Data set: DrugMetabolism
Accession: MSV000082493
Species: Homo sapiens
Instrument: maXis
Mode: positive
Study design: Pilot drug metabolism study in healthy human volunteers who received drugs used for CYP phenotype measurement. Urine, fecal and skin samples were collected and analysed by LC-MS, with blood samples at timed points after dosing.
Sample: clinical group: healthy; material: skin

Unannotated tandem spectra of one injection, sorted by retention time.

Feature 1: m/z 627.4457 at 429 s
#mz|Height
625.510|20
625.035|34
624.688|6
624.035|100
622.034|6
619.446|7
597.303|10
581.524|7
539.287|7
505.332|6
487.323|8
478.006|7
414.747|6
386.217|6
357.208|7
319.175|12
306.210|10
290.153|7
289.103|6
261.132|13
251.057|7
250.906|6
247.046|9
233.132|6
232.107|7
213.117|29
193.770|22
176.892|6
175.069|11
174.067|12
157.118|16
155.074|6
117.084|6
108.083|10
99.075|6
87.037|6

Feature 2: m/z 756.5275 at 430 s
#mz|Height
756.530|100
754.611|15
754.491|36
754.041|11
753.747|8
753.606|16
753.489|56
753.406|12
752.841|7
735.725|10
710.982|7
673.115|8
620.891|8
606.419|7
575.572|7
569.009|6
557.938|6
497.337|7
409.277|8
387.177|8
365.135|7
363.282|6
357.266|10
349.233|6
311.149|8
251.042|6
250.092|8
232.111|7
225.057|6
215.146|8
206.135|6
185.131|10
173.151|12
122.099|8
117.089|8
87.039|6

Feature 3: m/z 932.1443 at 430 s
#mz|Height
932.145|100
930.167|5
929.765|1
929.669|11
929.169|11
925.016|1
912.608|1
911.625|1
853.578|1
796.541|1
795.533|2
738.507|1
737.499|1
680.467|1
679.455|2
622.419|1
621.413|1
563.377|1
534.374|1
505.319|1
447.301|2
418.288|2
389.257|2
273.188|1
244.168|1
234.166|1
215.144|2
206.137|1
186.123|2
175.132|1
157.126|1
157.100|1
117.089|1
99.078|1
87.039|1
81.025|1

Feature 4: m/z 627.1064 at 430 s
#mz|Height
625.510|17
625.032|12
624.031|100
623.034|17
603.044|6
542.008|13
539.265|8
496.326|16
444.273|8
409.271|7
407.284|6
389.248|7
386.212|8
380.233|7
378.224|6
365.131|7
357.200|13
329.679|6
329.185|8
325.239|6
292.855|6
286.862|7
267.174|15
248.165|8
244.170|6
233.176|7
232.112|12
228.815|11
193.770|9
175.127|6
173.057|6
137.103|11
133.084|6
117.088|29
101.095|7
99.075|12

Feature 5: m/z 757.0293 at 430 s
#mz|Height
757.033|100
755.493|9
754.621|18
754.572|15
754.483|31
754.053|15
753.479|38
753.394|11
746.023|8
736.600|7
713.062|6
693.008|10
664.670|6
648.424|7
639.229|6
616.445|7
554.376|6
525.352|15
467.803|6
467.299|13
409.399|10
399.896|7
389.282|7
380.243|6
351.226|7
323.103|7
302.205|11
265.266|7
233.181|8
201.039|6
163.077|7
158.982|7
157.116|7
115.109|9
115.072|9
99.077|8

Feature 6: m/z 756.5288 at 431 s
#mz|Height
756.529|100
754.759|6
754.559|14
754.506|15
754.051|9
753.487|29
753.329|7
713.986|4
669.356|4
643.276|5
622.026|6
573.107|4
572.958|5
496.272|5
479.996|5
401.280|4
377.176|5
360.248|6
347.366|4
339.292|5
313.163|4
289.240|6
272.699|4
259.042|4
255.085|4
251.810|4
243.158|5
238.073|4
231.193|6
215.151|4
214.154|12
204.024|4
186.120|5
177.127|5
173.154|10
163.056|4

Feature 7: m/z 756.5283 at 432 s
#mz|Height
756.529|100
754.552|11
754.486|9
754.054|6
753.941|4
753.584|16
753.491|26
752.552|4
734.167|5
710.465|4
661.502|4
622.017|5
621.437|4
580.384|5
550.514|4
525.847|4
467.811|4
445.230|5
429.278|4
413.189|5
406.324|4
401.288|4
301.220|7
295.069|6
245.178|4
243.176|9
239.230|4
231.193|5
214.152|4
199.023|4
186.121|5
185.130|5
175.124|4
173.151|14
157.114|5
115.107|4

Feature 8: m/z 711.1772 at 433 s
#mz|Height
709.626|8
709.470|79
708.798|8
708.584|9
707.486|9
649.391|8
511.882|9
489.827|8
455.317|11
435.314|8
423.194|8
413.095|7
393.173|7
368.247|8
367.141|9
366.144|46
365.137|100
365.095|7
357.265|13
326.316|7
259.857|14
257.087|6
252.067|7
217.103|7
215.145|8
204.145|7
179.103|6
173.120|9
143.103|7
137.106|13
137.084|7
115.063|10
113.054|7
108.086|11
101.091|8
84.048|9

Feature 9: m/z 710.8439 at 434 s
#mz|Height
707.579|12
707.510|18
652.199|6
619.923|5
614.560|5
454.449|6
407.300|10
401.289|8
389.250|14
388.757|6
367.172|7
366.140|38
365.138|100
340.759|6
309.223|5
307.109|5
298.283|6
279.202|8
273.183|6
255.159|8
251.908|6
243.096|6
233.172|9
224.171|5
215.144|7
206.149|7
203.102|6
186.126|6
175.132|10
166.123|15
159.133|5
157.118|12
155.064|5
137.100|10
115.072|7
108.077|6

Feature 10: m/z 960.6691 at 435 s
#mz|Height
960.665|100
958.998|8
958.898|6
958.704|18
958.189|15
958.085|8
957.667|8
957.218|9
950.663|8
946.524|7
905.099|7
896.307|8
852.521|8
851.246|7
825.495|7
795.557|14
791.131|6
737.497|14
653.086|7
611.400|7
560.307|7
549.485|7
512.377|7
502.308|6
467.451|7
447.333|8
417.142|7
376.226|11
369.118|6
360.740|9
339.020|8
312.062|8
272.177|8
155.105|6
117.087|14
87.038|6

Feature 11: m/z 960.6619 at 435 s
#mz|Height
960.667|100
958.683|19
958.169|17
957.843|7
957.678|14
948.596|6
901.107|9
853.573|7
810.749|7
757.058|7
730.466|7
703.559|7
693.516|7
680.441|8
667.135|8
650.462|8
633.068|7
631.198|6
622.418|6
563.380|7
492.172|6
476.156|6
447.311|8
379.171|9
311.185|6
309.283|7
254.175|7
215.147|7
206.130|9
204.149|11
186.134|7
177.119|16
143.032|8
139.077|8
99.077|7
89.043|9

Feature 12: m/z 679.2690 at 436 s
#mz|Height
366.142|30
365.135|100
338.105|10
337.106|43
117.083|4

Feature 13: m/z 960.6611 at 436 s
#mz|Height
960.665|100
958.994|5
958.710|12
958.651|6
958.374|8
958.199|27
957.187|10
950.149|8
925.147|7
891.589|6
853.592|5
820.051|6
796.575|8
795.538|6
737.426|6
683.470|6
627.093|6
559.903|5
527.360|5
505.339|7
447.289|9
410.307|5
389.254|6
355.070|7
324.222|5
299.065|6
272.190|5
246.058|6
215.141|6
197.115|7
189.111|6
175.119|6
159.127|6
157.116|5
115.072|10
87.040|5

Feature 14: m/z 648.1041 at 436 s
#mz|Height
648.108|16
338.116|12
337.104|100
99.080|4

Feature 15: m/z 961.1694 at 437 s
#mz|Height
961.164|100
959.638|25
959.190|14
958.685|11
958.182|9
957.735|3
957.670|3
957.190|3
956.766|3
932.136|3
911.638|4
896.247|3
893.987|3
880.619|2
874.251|4
823.070|3
796.540|2
795.506|2
737.506|3
621.420|6
615.314|3
611.593|3
541.284|4
448.296|5
447.283|3
447.206|2
389.254|3
290.158|3
255.149|3
239.108|5
217.105|3
213.150|2
175.133|4
123.116|3
117.094|3
115.072|3

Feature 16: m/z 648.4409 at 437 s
#mz|Height
648.442|13
338.111|16
337.105|100

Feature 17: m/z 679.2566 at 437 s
#mz|Height
366.138|27
365.136|100
338.105|12
337.105|56

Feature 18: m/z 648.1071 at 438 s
#mz|Height
648.105|30
409.274|4
338.111|16
337.103|100
328.183|3
157.099|4
99.076|3

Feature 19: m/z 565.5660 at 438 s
#mz|Height
565.572|100
563.375|8
542.987|7
542.250|6
486.382|8
479.263|7
431.029|6
416.973|7
386.134|10
355.143|9
337.106|20
328.335|20
327.336|27
311.313|21
310.310|88
309.323|23
307.267|6
300.309|7
299.308|27
293.180|7
283.281|12
282.279|70
282.211|7
281.295|26
267.024|6
237.070|6
233.040|6
225.003|11
216.004|6
210.127|7
195.123|7
123.076|6
115.960|12
97.062|6
85.095|6
83.080|7

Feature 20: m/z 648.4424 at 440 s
#mz|Height
648.439|53
338.109|13
337.106|100
331.210|3

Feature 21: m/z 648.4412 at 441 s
#mz|Height
648.440|78
338.109|8
337.106|100
305.871|6
273.194|3
203.092|5
117.088|4
108.084|3
99.077|5

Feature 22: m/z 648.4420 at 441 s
#mz|Height
648.438|81
339.115|3
338.107|15
337.105|100
203.087|3
117.088|5
99.075|3

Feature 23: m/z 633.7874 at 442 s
#mz|Height
564.396|19
563.379|25
505.333|30
456.329|19
448.297|20
447.291|31
389.251|40
331.209|19
302.214|28
291.222|32
279.199|19
255.155|18
253.844|19
253.181|16
244.161|34
234.837|40
233.176|33
224.166|43
216.129|16
215.148|77
196.137|18
195.803|67
195.147|45
186.127|30
185.112|19
176.133|17
175.131|85
166.125|46
137.104|100
117.088|86
115.070|22
108.082|90
101.092|21
100.080|19
99.076|34
81.024|18

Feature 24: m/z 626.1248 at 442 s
#mz|Height
624.031|15
623.031|100
622.028|12
559.022|3
541.009|7
478.986|3
413.980|3
393.970|3
269.940|3
245.935|5
243.941|3
233.173|7
175.132|9
166.127|5
137.105|3
117.089|6
115.072|3
108.082|8

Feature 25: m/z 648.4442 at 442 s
#mz|Height
648.441|100
505.338|5
466.299|2
447.303|3
438.279|3
409.278|3
338.110|14
337.105|81
261.137|4
248.167|4
233.173|3
232.114|3
186.125|3
173.017|3
117.088|12
115.073|3

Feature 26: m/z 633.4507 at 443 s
#mz|Height
564.390|12
561.361|18
506.339|16
505.330|13
487.322|15
447.293|33
389.254|22
367.269|11
331.222|12
302.207|20
291.214|11
273.193|24
260.182|11
253.844|23
234.833|18
233.172|35
224.168|18
215.153|27
196.139|24
195.802|34
195.148|33
186.122|37
177.121|14
176.789|19
175.130|39
166.124|74
157.119|35
157.102|15
137.104|100
117.087|68
115.071|16
108.082|75
101.091|20
99.075|12
87.041|19
81.026|14

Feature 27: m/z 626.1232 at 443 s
#mz|Height
624.036|12
623.031|100
622.025|13
559.022|4
541.011|6
393.978|4
331.950|6
329.953|3
246.918|5
245.936|3
243.939|3
234.181|3
233.173|9
175.130|17
137.105|6
117.088|11
108.082|10
99.076|5

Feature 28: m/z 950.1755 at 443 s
#mz|Height
912.627|33
911.623|36
853.580|81
796.546|40
795.553|43
739.500|31
738.498|30
737.504|53
679.459|100
622.419|35
621.412|69
564.383|28
563.381|82
561.373|29
505.340|63
447.291|73
389.256|46
360.246|61
331.723|30
331.231|54
322.216|27
302.206|51
273.187|50
264.185|29
244.166|97
233.175|38
215.143|77
175.134|50
159.134|35
157.120|29
157.101|39
117.087|69
115.071|27
101.092|35
99.076|59
81.029|28

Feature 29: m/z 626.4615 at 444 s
#mz|Height
624.034|25
623.033|100
622.022|6
541.007|9
483.354|4
291.217|4
269.935|4
247.925|4
245.936|7
243.939|3
233.174|10
204.153|5
175.133|17
166.125|9
137.105|8
118.091|3
117.088|23
115.072|4
108.082|22
99.078|4
87.041|4

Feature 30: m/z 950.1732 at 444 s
#mz|Height
911.617|25
854.589|27
853.589|46
851.561|19
795.542|54
738.507|37
737.497|62
681.474|19
680.457|24
679.460|59
621.419|65
619.398|19
563.374|51
506.342|30
505.341|51
476.329|24
448.312|21
447.297|51
418.297|21
389.250|49
360.246|32
331.229|55
302.208|80
291.217|24
273.184|100
264.183|32
244.167|55
233.172|36
215.146|37
186.121|43
175.132|80
157.119|40
133.082|19
117.088|75
101.094|31
99.077|47
